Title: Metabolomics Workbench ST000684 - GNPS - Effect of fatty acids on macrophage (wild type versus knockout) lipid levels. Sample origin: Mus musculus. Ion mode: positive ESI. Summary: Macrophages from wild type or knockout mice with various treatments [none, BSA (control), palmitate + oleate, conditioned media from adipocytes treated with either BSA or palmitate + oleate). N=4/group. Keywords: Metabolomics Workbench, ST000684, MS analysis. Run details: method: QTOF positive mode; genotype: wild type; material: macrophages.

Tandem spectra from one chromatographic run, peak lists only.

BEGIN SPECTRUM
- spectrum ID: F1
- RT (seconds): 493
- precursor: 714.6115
peak_mz | Relative
59.0625 | 1
241.1964 | 1
313.2687 | 2
321.2557 | 2
339.2723 | 5
341.3049 | 19
369.3492 | 1
387.2871 | 1
393.3371 | 1
413.3061 | 9
415.3149 | 1
599.5039 | 8
628.5936 | 1
656.5897 | 3
679.5664 | 7
697.4725 | 3
697.5760 | 19
714.6049 | 100
END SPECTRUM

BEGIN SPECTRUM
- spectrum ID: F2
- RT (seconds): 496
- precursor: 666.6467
peak_mz | Relative
264.2692 | 5
282.2793 | 3
300.2861 | 3
341.3002 | 4
342.3087 | 7
343.3120 | 5
363.2958 | 2
364.2923 | 5
365.2970 | 4
369.3500 | 2
393.2389 | 3
395.3234 | 2
551.4993 | 100
552.5118 | 2
630.6075 | 2
631.5548 | 19
648.6266 | 26
649.5609 | 10
END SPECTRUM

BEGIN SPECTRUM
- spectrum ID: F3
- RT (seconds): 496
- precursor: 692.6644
peak_mz | Relative
59.0628 | 8
301.1411 | 7
302.1447 | 5
314.2733 | 1
339.2926 | 1
413.2630 | 14
414.2685 | 27
418.3400 | 1
419.3376 | 1
577.5172 | 54
578.5245 | 1
616.6002 | 3
657.5781 | 3
674.6347 | 1
675.4992 | 1
675.5728 | 3
675.6024 | 2
692.6658 | 100
END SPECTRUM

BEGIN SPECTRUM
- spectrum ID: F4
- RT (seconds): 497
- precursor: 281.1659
peak_mz | Relative
121.0282 | 3
122.0321 | 4
123.0354 | 4
149.0229 | 62
150.0262 | 82
151.0281 | 100
205.0882 | 3
206.0902 | 7
207.0919 | 18
239.1558 | 1
281.1648 | 24
END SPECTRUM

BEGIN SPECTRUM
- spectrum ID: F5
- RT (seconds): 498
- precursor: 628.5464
peak_mz | Relative
211.2030 | 1
239.2328 | 1
262.2465 | 1
264.2690 | 3
327.2470 | 2
355.2811 | 22
383.3160 | 26
397.3253 | 1
411.3445 | 15
439.3783 | 7
467.4037 | 13
495.4343 | 5
523.4734 | 20
551.4921 | 2
593.5203 | 2
593.5653 | 1
610.5856 | 3
628.5427 | 100
END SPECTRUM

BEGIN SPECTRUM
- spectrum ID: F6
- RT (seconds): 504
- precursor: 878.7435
peak_mz | Relative
184.0725 | 2
277.2170 | 2
463.3409 | 3
549.4880 | 14
561.4490 | 3
563.4623 | 3
579.5195 | 2
587.4631 | 19
589.4820 | 12
591.5036 | 4
605.4770 | 5
615.5020 | 2
719.5809 | 9
737.6394 | 22
825.6989 | 4
843.7018 | 20
861.7156 | 6
878.7350 | 100
END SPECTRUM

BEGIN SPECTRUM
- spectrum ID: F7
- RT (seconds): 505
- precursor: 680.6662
peak_mz | Relative
59.0635 | 16
264.2685 | 2
381.3005 | 1
409.3283 | 1
439.1976 | 1
495.2660 | 3
551.3229 | 4
575.5004 | 1
604.6038 | 5
607.3892 | 6
622.6121 | 1
662.6432 | 1
663.4517 | 19
678.4943 | 1
680.6638 | 100
END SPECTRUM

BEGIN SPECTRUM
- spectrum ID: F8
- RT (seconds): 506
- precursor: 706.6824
peak_mz | Relative
59.0638 | 25
184.0735 | 1
264.2685 | 2
605.6003 | 2
612.6055 | 1
630.6161 | 11
648.6297 | 3
704.4069 | 1
706.6791 | 100
END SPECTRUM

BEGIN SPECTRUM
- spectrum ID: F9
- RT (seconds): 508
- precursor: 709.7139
peak_mz | Relative
59.0630 | 2
88.1133 | 19
264.2677 | 3
282.2763 | 1
586.5894 | 1
594.5814 | 1
604.6035 | 12
622.6145 | 5
630.6235 | 1
632.6255 | 3
633.6328 | 1
650.6416 | 1
664.4658 | 1
709.7125 | 100
END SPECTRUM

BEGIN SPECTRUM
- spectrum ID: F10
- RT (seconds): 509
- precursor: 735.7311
peak_mz | Relative
88.1134 | 30
184.0732 | 3
185.0766 | 1
264.2682 | 4
282.2780 | 1
612.6075 | 2
630.6166 | 22
648.6288 | 9
733.3767 | 1
735.7327 | 100
END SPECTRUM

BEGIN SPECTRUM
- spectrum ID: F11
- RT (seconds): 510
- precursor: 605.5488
peak_mz | Relative
236.2385 | 7
237.2378 | 6
252.2682 | 9
253.2742 | 8
264.2681 | 100
265.2715 | 80
282.2819 | 12
283.2849 | 13
340.3555 | 6
573.5391 | 5
575.5922 | 10
587.5920 | 46
END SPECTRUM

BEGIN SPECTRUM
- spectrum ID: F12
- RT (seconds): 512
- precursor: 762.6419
peak_mz | Relative
88.1134 | 5
184.0735 | 31
185.0769 | 5
281.0525 | 3
283.0526 | 6
284.0498 | 3
342.0221 | 3
369.3441 | 4
448.3310 | 4
577.5166 | 98
578.5273 | 3
621.6171 | 100
656.6251 | 3
657.6381 | 6
675.6382 | 5
680.5605 | 5
702.5399 | 4
745.6545 | 3
END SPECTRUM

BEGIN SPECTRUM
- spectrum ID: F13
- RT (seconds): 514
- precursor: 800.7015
peak_mz | Relative
59.0629 | 29
149.0244 | 4
184.0731 | 100
392.2871 | 13
393.2923 | 7
423.3810 | 4
439.3383 | 6
522.5891 | 12
579.5157 | 4
615.5682 | 5
659.5797 | 8
659.6127 | 6
670.6156 | 8
740.4681 | 6
740.5872 | 5
782.6854 | 6
783.5322 | 6
END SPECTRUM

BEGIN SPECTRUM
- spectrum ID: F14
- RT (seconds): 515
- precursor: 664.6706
peak_mz | Relative
59.0625 | 11
264.2648 | 12
278.2871 | 11
279.2849 | 7
383.1398 | 4
440.2068 | 8
495.2571 | 11
496.2715 | 35
549.4907 | 42
551.3152 | 4
552.3333 | 30
607.3945 | 6
608.3980 | 46
629.5357 | 28
629.6345 | 6
646.6415 | 100
647.5563 | 10
647.6656 | 35
END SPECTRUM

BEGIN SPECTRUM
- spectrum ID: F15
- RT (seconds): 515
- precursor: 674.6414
peak_mz | Relative
215.1801 | 1
250.2563 | 1
262.2512 | 13
264.2677 | 6
280.2650 | 2
290.2849 | 6
295.2380 | 2
308.2972 | 1
313.2484 | 4
387.2905 | 11
389.3144 | 1
391.3287 | 1
626.6237 | 3
638.6193 | 8
639.5738 | 9
656.6324 | 89
657.5756 | 31
674.6320 | 100
END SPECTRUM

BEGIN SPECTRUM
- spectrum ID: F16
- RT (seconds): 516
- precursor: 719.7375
peak_mz | Relative
88.1134 | 27
184.0737 | 3
340.2914 | 2
420.3618 | 1
441.2981 | 2
578.4937 | 2
578.5191 | 9
579.5215 | 2
603.5428 | 2
604.5414 | 49
605.5764 | 2
618.6501 | 2
632.6362 | 8
632.6670 | 1
702.5075 | 4
702.5270 | 2
702.6011 | 2
719.7365 | 100
END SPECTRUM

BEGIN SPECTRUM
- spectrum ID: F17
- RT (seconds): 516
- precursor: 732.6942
peak_mz | Relative
59.0646 | 7
184.0733 | 22
591.5374 | 4
630.6315 | 2
631.6301 | 6
633.6209 | 2
645.6568 | 1
647.6005 | 2
656.6253 | 3
656.6506 | 3
674.6240 | 2
674.6600 | 2
697.6032 | 2
714.5718 | 1
714.6756 | 2
715.4655 | 2
724.4664 | 2
732.6949 | 100
END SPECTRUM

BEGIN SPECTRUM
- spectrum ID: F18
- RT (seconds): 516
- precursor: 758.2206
peak_mz | Relative
147.0652 | 2
184.0726 | 2
207.0309 | 2
221.0839 | 3
266.9939 | 1
281.0518 | 17
295.1017 | 1
326.9642 | 1
341.0175 | 7
355.0698 | 5
415.0381 | 4
429.0881 | 8
503.1056 | 13
758.2196 | 100
END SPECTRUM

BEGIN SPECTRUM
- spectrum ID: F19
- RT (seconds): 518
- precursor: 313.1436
peak_mz | Relative
59.0629 | 2
65.0419 | 7
91.0547 | 76
121.0298 | 4
149.0231 | 100
155.1512 | 2
185.1019 | 2
205.0875 | 31
212.1037 | 2
239.0767 | 6
271.1576 | 3
296.1880 | 1
296.2021 | 4
313.1463 | 58
END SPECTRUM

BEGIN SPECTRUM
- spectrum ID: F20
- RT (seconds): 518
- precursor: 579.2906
peak_mz | Relative
301.1411 | 100
579.2940 | 17
END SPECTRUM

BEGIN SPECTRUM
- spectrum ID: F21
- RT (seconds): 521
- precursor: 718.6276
peak_mz | Relative
184.0723 | 3
313.2716 | 4
339.2918 | 6
341.3029 | 12
343.3008 | 3
345.3170 | 2
417.3325 | 13
419.3548 | 7
445.3687 | 3
577.5159 | 14
603.5298 | 100
604.5358 | 3
658.6099 | 3
683.5953 | 22
701.4993 | 5
701.5287 | 2
701.6051 | 32
718.6313 | 73
END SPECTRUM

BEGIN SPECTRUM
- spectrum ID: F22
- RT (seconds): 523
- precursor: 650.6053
peak_mz | Relative
264.2682 | 5
265.2621 | 4
266.2870 | 6
282.2756 | 4
284.2935 | 13
302.3063 | 9
317.2812 | 5
363.2969 | 4
368.3953 | 4
391.3201 | 22
393.3387 | 9
535.4703 | 4
552.5074 | 7
563.3892 | 4
614.6221 | 14
615.5750 | 28
632.6239 | 100
633.5864 | 37
END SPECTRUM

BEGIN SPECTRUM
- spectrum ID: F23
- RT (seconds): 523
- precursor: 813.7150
peak_mz | Relative
184.0728 | 76
207.9972 | 8
264.2668 | 10
342.3114 | 6
512.4136 | 6
530.4315 | 30
540.4407 | 11
558.4597 | 28
606.5470 | 7
615.6351 | 6
627.5178 | 5
627.5378 | 6
628.5369 | 100
629.5549 | 19
633.6357 | 22
726.5118 | 5
795.6848 | 64
796.6933 | 69
END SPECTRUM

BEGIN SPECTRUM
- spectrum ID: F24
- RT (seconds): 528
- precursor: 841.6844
peak_mz | Relative
264.2666 | 2
265.2802 | 1
292.2995 | 1
293.3081 | 1
585.4494 | 1
587.4667 | 2
631.6851 | 1
642.6424 | 1
643.6529 | 2
655.5650 | 1
656.5707 | 10
657.5698 | 1
660.6683 | 2
661.6686 | 10
679.6669 | 1
821.1118 | 1
823.7233 | 29
841.6924 | 100
END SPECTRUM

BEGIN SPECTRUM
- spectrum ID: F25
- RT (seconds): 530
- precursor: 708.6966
peak_mz | Relative
59.0634 | 23
264.2672 | 2
409.3303 | 1
575.5045 | 1
614.6210 | 1
632.6293 | 10
650.6403 | 2
706.4319 | 2
708.6948 | 100
END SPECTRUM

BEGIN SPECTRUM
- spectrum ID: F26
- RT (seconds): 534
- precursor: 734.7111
peak_mz | Relative
59.0643 | 6
125.0001 | 2
184.0727 | 43
264.2719 | 4
437.3663 | 4
463.3758 | 2
549.4960 | 2
609.2452 | 3
615.6300 | 7
632.6156 | 7
632.6468 | 4
633.6397 | 40
635.6396 | 4
674.6346 | 2
699.7064 | 3
716.6281 | 2
717.6998 | 3
734.7065 | 100
END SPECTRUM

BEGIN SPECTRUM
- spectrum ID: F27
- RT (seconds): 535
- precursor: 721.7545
peak_mz | Relative
59.0637 | 2
88.1138 | 29
184.0677 | 1
339.2866 | 1
421.3622 | 1
422.3673 | 3
451.2185 | 1
579.5383 | 2
580.5317 | 3
606.5535 | 7
616.6445 | 2
634.6509 | 11
635.6390 | 1
686.6152 | 6
686.6450 | 3
704.6614 | 1
705.5065 | 1
721.7489 | 100
END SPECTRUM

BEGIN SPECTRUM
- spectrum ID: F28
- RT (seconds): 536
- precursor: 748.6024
peak_mz | Relative
184.0729 | 3
364.2578 | 2
369.3446 | 2
385.2676 | 1
385.2811 | 1
432.3499 | 18
492.3679 | 1
492.3940 | 1
563.5239 | 1
607.5081 | 1
607.5229 | 2
607.5557 | 3
640.5872 | 1
670.5649 | 2
688.4385 | 2
730.6106 | 1
731.6589 | 2
748.6091 | 100
END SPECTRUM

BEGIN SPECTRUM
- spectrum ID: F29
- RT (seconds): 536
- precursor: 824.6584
peak_mz | Relative
138.0550 | 5
217.1943 | 2
224.0905 | 1
470.3189 | 1
484.3472 | 1
537.4834 | 1
538.3978 | 2
549.4861 | 2
551.4975 | 31
599.5626 | 2
632.4539 | 2
639.5602 | 2
683.5936 | 2
700.5320 | 2
742.5745 | 2
764.5562 | 1
806.6422 | 2
824.6494 | 100
END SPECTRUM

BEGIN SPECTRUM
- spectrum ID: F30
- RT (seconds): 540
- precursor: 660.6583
peak_mz | Relative
262.2528 | 2
263.2569 | 2
266.2814 | 3
266.2954 | 1
268.2984 | 3
284.2907 | 2
296.3282 | 4
301.1430 | 4
362.2763 | 2
383.1339 | 1
394.4177 | 1
625.4297 | 2
625.6028 | 6
642.6139 | 4
642.6549 | 19
643.5448 | 3
658.5583 | 2
660.6577 | 100
END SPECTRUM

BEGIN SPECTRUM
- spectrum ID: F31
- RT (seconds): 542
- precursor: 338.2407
peak_mz | Relative
57.0730 | 3
59.0636 | 100
60.0608 | 7
60.0671 | 11
60.0836 | 30
71.0814 | 4
97.1045 | 5
101.0634 | 4
101.1047 | 4
149.0240 | 8
149.1360 | 3
195.1734 | 4
246.1796 | 4
279.1539 | 7
280.0932 | 4
303.3021 | 10
321.1902 | 5
321.3185 | 23
END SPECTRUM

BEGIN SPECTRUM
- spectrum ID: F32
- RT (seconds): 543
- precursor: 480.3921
peak_mz | Relative
88.1133 | 61
89.1172 | 32
90.0939 | 3
90.1196 | 3
167.9925 | 11
339.2914 | 1
344.9485 | 2
439.3167 | 6
445.3768 | 8
462.2397 | 9
462.3985 | 2
463.2609 | 2
463.3739 | 5
463.4219 | 1
478.8665 | 1
480.3932 | 100
END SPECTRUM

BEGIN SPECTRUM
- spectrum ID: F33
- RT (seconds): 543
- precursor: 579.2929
peak_mz | Relative
301.1409 | 100
579.2889 | 19
END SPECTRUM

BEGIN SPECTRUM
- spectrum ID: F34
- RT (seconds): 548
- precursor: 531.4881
peak_mz | Relative
59.0633 | 1
123.1152 | 4
124.1199 | 1
253.1040 | 1
345.2228 | 1
390.2894 | 1
458.4033 | 2
494.9347 | 4
495.4425 | 2
529.7897 | 3
531.4874 | 100
END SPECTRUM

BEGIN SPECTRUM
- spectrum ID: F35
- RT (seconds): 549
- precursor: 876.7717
peak_mz | Relative
59.0623 | 1
559.4639 | 1
575.4900 | 1
576.4776 | 1
577.5133 | 34
589.5215 | 1
591.4877 | 1
599.4990 | 1
603.4493 | 1
603.5327 | 14
605.4958 | 1
691.6363 | 1
691.6644 | 1
816.6401 | 1
841.7296 | 4
858.7268 | 1
859.7232 | 6
876.7843 | 100
END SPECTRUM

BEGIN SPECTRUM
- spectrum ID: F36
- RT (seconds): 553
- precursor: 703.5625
peak_mz | Relative
184.0728 | 14
255.2111 | 4
313.2775 | 1
559.4542 | 2
605.5518 | 1
640.6246 | 1
685.6630 | 1
685.6945 | 1
686.5099 | 1
703.5707 | 100
END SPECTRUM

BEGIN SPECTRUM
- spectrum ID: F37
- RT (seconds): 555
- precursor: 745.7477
peak_mz | Relative
59.0650 | 1
88.0765 | 4
88.1133 | 33
184.0754 | 2
398.3456 | 2
599.4851 | 4
604.5231 | 4
604.5472 | 2
605.5701 | 2
623.5087 | 2
625.5183 | 1
630.5410 | 5
641.6210 | 2
664.6562 | 2
679.6208 | 3
685.4126 | 3
728.4610 | 1
745.7377 | 100
END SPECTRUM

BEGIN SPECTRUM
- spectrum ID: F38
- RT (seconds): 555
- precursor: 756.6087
peak_mz | Relative
337.2395 | 14
338.2591 | 1
397.2933 | 2
416.3089 | 1
636.5381 | 1
695.5900 | 1
696.5834 | 31
697.5903 | 1
738.7421 | 1
739.5912 | 1
739.6489 | 1
754.1533 | 1
756.6043 | 100
END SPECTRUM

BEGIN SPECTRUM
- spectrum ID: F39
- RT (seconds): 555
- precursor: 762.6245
peak_mz | Relative
184.0720 | 4
343.2515 | 1
463.3780 | 2
465.3905 | 1
491.4152 | 3
577.5202 | 11
680.6199 | 100
681.6417 | 1
702.6053 | 6
727.7097 | 1
762.6156 | 74
END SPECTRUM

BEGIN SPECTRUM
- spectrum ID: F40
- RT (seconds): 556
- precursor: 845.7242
peak_mz | Relative
251.2028 | 2
277.2149 | 2
279.2301 | 1
313.2736 | 1
517.4720 | 9
549.4883 | 11
551.5045 | 3
563.4670 | 19
577.5154 | 12
589.4810 | 66
591.5001 | 13
617.5159 | 4
660.5848 | 1
660.6109 | 1
680.6232 | 1
681.6213 | 4
703.5966 | 1
845.7183 | 100
END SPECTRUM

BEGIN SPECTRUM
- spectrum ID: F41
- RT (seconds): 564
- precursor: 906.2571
peak_mz | Relative
207.0336 | 1
221.0835 | 3
266.9991 | 1
281.0512 | 4
295.1014 | 1
341.0167 | 5
355.0706 | 11
429.0876 | 19
489.0470 | 1
503.1111 | 1
577.5215 | 1
579.5325 | 2
605.4684 | 2
633.5045 | 2
871.7493 | 3
889.2435 | 1
889.7483 | 2
906.2562 | 100
END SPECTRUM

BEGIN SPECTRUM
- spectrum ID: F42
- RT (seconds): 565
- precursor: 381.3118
peak_mz | Relative
60.0828 | 4
88.1119 | 3
102.1285 | 100
103.1313 | 49
121.1027 | 2
145.1010 | 4
155.0812 | 3
157.1000 | 3
209.1335 | 3
223.1495 | 2
227.1467 | 6
229.2057 | 2
241.1548 | 3
260.9590 | 2
269.1877 | 2
353.3251 | 4
363.3038 | 15
381.3124 | 80
END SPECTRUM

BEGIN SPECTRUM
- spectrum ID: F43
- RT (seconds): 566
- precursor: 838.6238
peak_mz | Relative
184.0742 | 3
523.4838 | 3
551.5015 | 11
552.5089 | 3
553.5128 | 3
564.4658 | 8
565.4805 | 36
593.5030 | 4
652.5371 | 2
653.5500 | 100
654.5469 | 2
761.4998 | 18
773.5460 | 19
791.5526 | 10
791.5887 | 3
803.6088 | 2
817.6121 | 4
821.7175 | 7
END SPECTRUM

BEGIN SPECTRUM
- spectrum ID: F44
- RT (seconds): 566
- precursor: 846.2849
peak_mz | Relative
197.0785 | 9
221.0841 | 23
295.1066 | 26
369.1209 | 20
549.5008 | 6
564.4730 | 8
575.5016 | 9
590.4777 | 16
618.5098 | 6
661.6078 | 92
744.6331 | 10
796.6340 | 100
811.8035 | 13
812.6569 | 10
829.2882 | 7
829.6290 | 10
829.6805 | 6
829.7760 | 8
END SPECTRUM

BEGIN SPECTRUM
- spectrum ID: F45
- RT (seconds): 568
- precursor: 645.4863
peak_mz | Relative
189.1675 | 1
195.1023 | 1
197.0810 | 21
203.1772 | 1
237.1110 | 2
263.1283 | 1
331.1885 | 1
367.3489 | 1
435.3896 | 1
441.2987 | 1
449.4106 | 2
467.3076 | 1
509.3605 | 1
535.3792 | 1
563.4142 | 2
613.4581 | 2
627.4833 | 2
645.4854 | 100
END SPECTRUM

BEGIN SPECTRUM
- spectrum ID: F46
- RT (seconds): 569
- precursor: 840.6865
peak_mz | Relative
197.0812 | 1
523.2558 | 1
549.4812 | 1
551.5013 | 4
552.5079 | 1
553.5110 | 1
566.4858 | 1
566.5596 | 1
567.5015 | 1
567.5557 | 4
655.5643 | 27
763.4966 | 2
775.5475 | 2
793.5613 | 1
805.7194 | 1
823.7270 | 3
838.0308 | 1
840.6841 | 100
END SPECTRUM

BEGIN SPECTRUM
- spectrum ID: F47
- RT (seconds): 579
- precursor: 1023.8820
peak_mz | Relative
59.0629 | 2
184.0727 | 10
767.6481 | 1
769.6617 | 1
1023.8835 | 100
END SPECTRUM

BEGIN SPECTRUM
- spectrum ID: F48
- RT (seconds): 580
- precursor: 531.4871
peak_mz | Relative
123.1164 | 4
494.9402 | 5
495.4419 | 3
529.8080 | 1
531.4867 | 100
END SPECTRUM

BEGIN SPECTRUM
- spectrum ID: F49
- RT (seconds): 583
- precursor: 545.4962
peak_mz | Relative
81.0731 | 1
84.0784 | 1
123.1161 | 5
184.0721 | 2
297.1288 | 1
472.4246 | 1
485.1871 | 1
508.9534 | 2
509.4562 | 6
527.5092 | 1
528.1609 | 1
543.7384 | 1
545.5026 | 100
END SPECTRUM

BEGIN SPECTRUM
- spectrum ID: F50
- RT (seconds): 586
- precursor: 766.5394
peak_mz | Relative
308.2918 | 3
361.2720 | 16
387.2901 | 15
406.2724 | 4
467.4085 | 19
493.4224 | 38
495.4402 | 66
507.4413 | 8
509.4506 | 8
521.4532 | 82
523.4685 | 16
535.4716 | 5
549.4813 | 38
577.5176 | 11
625.5204 | 5
651.5386 | 3
749.5101 | 3
766.5381 | 100
END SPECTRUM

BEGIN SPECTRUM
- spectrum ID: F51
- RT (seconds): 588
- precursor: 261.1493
peak_mz | Relative
59.0631 | 2
98.9746 | 100
99.9768 | 11
139.9993 | 45
140.9848 | 3
141.0027 | 10
141.0443 | 7
156.9667 | 14
159.0335 | 26
160.0356 | 42
201.0091 | 32
201.0669 | 16
226.1518 | 8
242.9688 | 13
243.1228 | 17
END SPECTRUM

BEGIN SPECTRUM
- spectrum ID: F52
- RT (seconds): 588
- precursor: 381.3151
peak_mz | Relative
60.0836 | 4
102.1276 | 100
103.1311 | 37
143.0877 | 2
149.1342 | 2
171.1134 | 2
173.1304 | 2
183.1173 | 2
185.1320 | 4
199.1471 | 3
211.1467 | 5
225.1615 | 4
239.1780 | 2
280.1600 | 2
293.2322 | 2
299.2337 | 2
321.2547 | 2
363.3074 | 15
END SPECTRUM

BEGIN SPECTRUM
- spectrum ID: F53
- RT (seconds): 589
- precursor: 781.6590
peak_mz | Relative
181.0861 | 11
184.0728 | 9
223.0431 | 16
475.3381 | 8
476.3220 | 11
510.4524 | 14
521.4444 | 12
522.4602 | 20
524.4673 | 14
536.4690 | 10
536.4910 | 8
550.5002 | 10
598.4764 | 10
640.5571 | 13
721.6502 | 13
743.4241 | 9
746.6218 | 100
764.6456 | 9
END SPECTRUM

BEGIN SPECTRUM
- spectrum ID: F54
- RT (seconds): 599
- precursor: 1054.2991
peak_mz | Relative
147.0663 | 1
184.0724 | 5
207.0312 | 1
221.0845 | 3
266.9969 | 1
281.0507 | 5
295.1021 | 1
341.0179 | 2
355.0711 | 11
369.1173 | 1
415.0485 | 1
429.0876 | 7
503.1049 | 5
577.1238 | 1
885.6790 | 1
1037.2640 | 2
1054.2960 | 100
END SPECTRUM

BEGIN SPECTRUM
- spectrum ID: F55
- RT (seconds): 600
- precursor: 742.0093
peak_mz | Relative
362.2700 | 1
576.8477 | 1
577.8527 | 26
601.5142 | 1
627.5031 | 1
627.5283 | 5
659.9296 | 9
659.9620 | 1
668.6382 | 1
706.6804 | 2
707.4986 | 1
725.4981 | 1
742.0056 | 100
END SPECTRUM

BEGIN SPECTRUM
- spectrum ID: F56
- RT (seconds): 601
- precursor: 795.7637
peak_mz | Relative
495.4417 | 19
496.4432 | 25
510.4594 | 6
521.4556 | 29
522.4585 | 67
523.4709 | 31
524.4727 | 67
535.4754 | 9
536.4776 | 16
538.4961 | 7
549.4876 | 39
550.4897 | 100
552.5098 | 5
577.5281 | 4
578.5061 | 5
578.5324 | 5
654.5408 | 5
722.6777 | 11
END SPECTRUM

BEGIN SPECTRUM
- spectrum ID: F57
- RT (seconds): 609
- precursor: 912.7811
peak_mz | Relative
59.0630 | 3
467.3690 | 2
564.4891 | 2
565.5165 | 5
595.2739 | 3
612.5192 | 2
827.7095 | 2
830.7202 | 4
833.4998 | 2
833.5499 | 2
849.5551 | 2
852.7027 | 3
852.7324 | 3
865.5869 | 3
894.8832 | 2
895.6444 | 3
895.7324 | 2
912.7737 | 100
END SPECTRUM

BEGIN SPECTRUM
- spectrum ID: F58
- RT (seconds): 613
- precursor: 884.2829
peak_mz | Relative
287.2370 | 6
313.2574 | 5
537.4865 | 38
551.5060 | 10
563.5007 | 59
579.8242 | 22
580.8270 | 19
581.8385 | 9
585.4852 | 8
597.4910 | 5
599.5043 | 8
611.5015 | 36
611.8793 | 13
612.8857 | 11
625.5181 | 28
849.7714 | 4
867.7437 | 37
884.2808 | 100
END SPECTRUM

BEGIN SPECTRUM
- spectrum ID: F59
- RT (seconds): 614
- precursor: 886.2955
peak_mz | Relative
537.4852 | 1
538.4916 | 3
563.5079 | 3
564.5025 | 4
565.5107 | 3
580.8317 | 4
581.8326 | 49
582.8384 | 4
601.5188 | 1
612.5045 | 2
613.5048 | 3
613.8911 | 23
614.8914 | 2
627.5348 | 2
868.8581 | 1
869.3734 | 1
869.7492 | 4
886.2975 | 100
END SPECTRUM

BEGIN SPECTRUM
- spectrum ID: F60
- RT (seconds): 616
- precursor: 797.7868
peak_mz | Relative
496.4444 | 1
523.4722 | 11
524.4758 | 20
538.4907 | 1
551.5042 | 5
552.5070 | 13
658.6492 | 1
724.6965 | 5
795.2292 | 1
797.7773 | 100
END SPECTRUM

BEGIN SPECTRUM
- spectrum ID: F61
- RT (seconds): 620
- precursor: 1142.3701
peak_mz | Relative
207.0314 | 4
221.0818 | 8
281.0588 | 1
295.0983 | 6
369.1194 | 9
443.1204 | 1
517.1670 | 2
921.7341 | 2
954.7473 | 2
1082.4453 | 1
1082.6371 | 3
1082.7903 | 2
1089.8566 | 2
1124.7920 | 1
1126.0125 | 5
1133.7657 | 1
1138.6351 | 1
1142.3739 | 100
END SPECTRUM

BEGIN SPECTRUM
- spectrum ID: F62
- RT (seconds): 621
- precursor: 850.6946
peak_mz | Relative
548.4713 | 2
549.4852 | 24
550.4907 | 64
551.4950 | 75
552.5063 | 14
553.5087 | 13
575.5029 | 21
576.5071 | 71
577.5119 | 100
578.5221 | 57
579.5253 | 65
603.5383 | 2
604.5376 | 10
605.5413 | 12
799.6315 | 5
815.6541 | 6
833.7421 | 11
848.0560 | 2
END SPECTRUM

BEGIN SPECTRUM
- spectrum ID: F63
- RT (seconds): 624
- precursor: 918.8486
peak_mz | Relative
611.9136 | 2
612.8876 | 19
613.8906 | 100
614.8942 | 73
615.9033 | 19
616.9009 | 1
916.4177 | 3
END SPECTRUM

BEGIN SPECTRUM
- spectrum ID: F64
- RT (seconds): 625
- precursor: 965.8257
peak_mz | Relative
59.0629 | 2
69.0465 | 1
619.5565 | 1
692.6024 | 1
880.7425 | 9
880.8000 | 1
905.3181 | 1
905.7216 | 1
905.7716 | 4
906.2806 | 3
906.3355 | 15
907.3116 | 1
907.7573 | 2
922.3054 | 1
924.3338 | 1
948.8630 | 2
955.7870 | 1
965.8161 | 100
END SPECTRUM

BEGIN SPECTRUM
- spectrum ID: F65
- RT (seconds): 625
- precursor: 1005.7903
peak_mz | Relative
652.8750 | 2
653.8770 | 1
706.5973 | 1
905.3174 | 1
921.2686 | 3
921.3044 | 9
923.3033 | 8
923.3458 | 2
924.3146 | 45
962.2584 | 1
962.2941 | 3
970.9299 | 1
1002.5730 | 1
1005.7977 | 100
END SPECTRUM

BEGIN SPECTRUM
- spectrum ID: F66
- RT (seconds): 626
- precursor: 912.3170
peak_mz | Relative
565.5190 | 2
591.5327 | 2
606.8489 | 3
607.8542 | 30
608.8596 | 36
609.8665 | 33
610.8728 | 26
611.4965 | 1
611.8793 | 19
612.8837 | 11
613.5222 | 1
613.8901 | 5
614.8943 | 1
625.5181 | 1
639.5334 | 2
895.7715 | 3
909.3898 | 1
912.3135 | 100
END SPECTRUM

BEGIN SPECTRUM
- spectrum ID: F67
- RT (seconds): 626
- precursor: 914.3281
peak_mz | Relative
607.8531 | 1
608.8607 | 8
609.8650 | 53
610.8719 | 59
611.8778 | 50
612.8845 | 34
613.8911 | 16
614.8945 | 3
911.4056 | 1
914.3249 | 100
END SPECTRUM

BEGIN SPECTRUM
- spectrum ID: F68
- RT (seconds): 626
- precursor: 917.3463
peak_mz | Relative
610.8781 | 2
610.9285 | 1
611.8785 | 24
612.8832 | 88
613.8895 | 67
614.8950 | 18
615.8969 | 1
914.4096 | 3
917.3434 | 100
END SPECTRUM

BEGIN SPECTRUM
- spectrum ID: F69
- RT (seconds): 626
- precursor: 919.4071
peak_mz | Relative
611.9022 | 1
612.8873 | 12
613.8900 | 74
614.8935 | 100
615.9015 | 27
916.4189 | 2
END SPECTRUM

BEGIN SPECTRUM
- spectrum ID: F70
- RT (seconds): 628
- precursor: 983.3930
peak_mz | Relative
88.1116 | 10
609.5143 | 4
636.5386 | 5
637.5503 | 11
638.5516 | 14
699.5038 | 10
699.5338 | 19
700.5342 | 52
702.5568 | 6
726.5594 | 9
923.2935 | 9
923.3268 | 17
924.3069 | 17
925.3215 | 10
965.9272 | 5
966.7937 | 9
966.8278 | 9
983.3950 | 100
END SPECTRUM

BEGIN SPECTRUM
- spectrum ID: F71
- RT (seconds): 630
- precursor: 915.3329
peak_mz | Relative
609.8639 | 5
610.8731 | 38
611.8795 | 42
612.8856 | 27
613.8904 | 11
614.8951 | 1
830.7296 | 1
912.4091 | 1
915.3333 | 100
END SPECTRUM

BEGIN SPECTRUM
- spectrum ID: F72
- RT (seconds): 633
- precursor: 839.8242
peak_mz | Relative
551.5043 | 10
552.5059 | 2
565.5265 | 1
566.5535 | 18
567.5571 | 2
654.5544 | 1
700.6969 | 1
766.7374 | 3
839.8265 | 100
END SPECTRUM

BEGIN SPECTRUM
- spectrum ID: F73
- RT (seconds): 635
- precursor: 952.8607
peak_mz | Relative
201.1639 | 3
295.2428 | 6
313.2533 | 17
339.2899 | 6
341.3038 | 6
369.2797 | 3
577.5175 | 10
603.5348 | 17
605.5509 | 99
625.5161 | 10
631.5672 | 7
651.5358 | 88
653.5515 | 100
655.5640 | 6
679.5670 | 15
917.7952 | 5
935.8077 | 86
949.7833 | 4
END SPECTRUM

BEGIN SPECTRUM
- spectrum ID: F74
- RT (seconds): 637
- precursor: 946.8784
peak_mz | Relative
88.1134 | 17
601.5463 | 5
609.8614 | 5
610.8714 | 32
611.8793 | 43
612.8849 | 27
613.8870 | 8
625.5513 | 4
641.9208 | 12
642.9232 | 100
643.9285 | 88
644.9374 | 46
645.9509 | 12
663.5287 | 4
689.5427 | 7
861.7292 | 9
888.7556 | 6
911.8419 | 12
END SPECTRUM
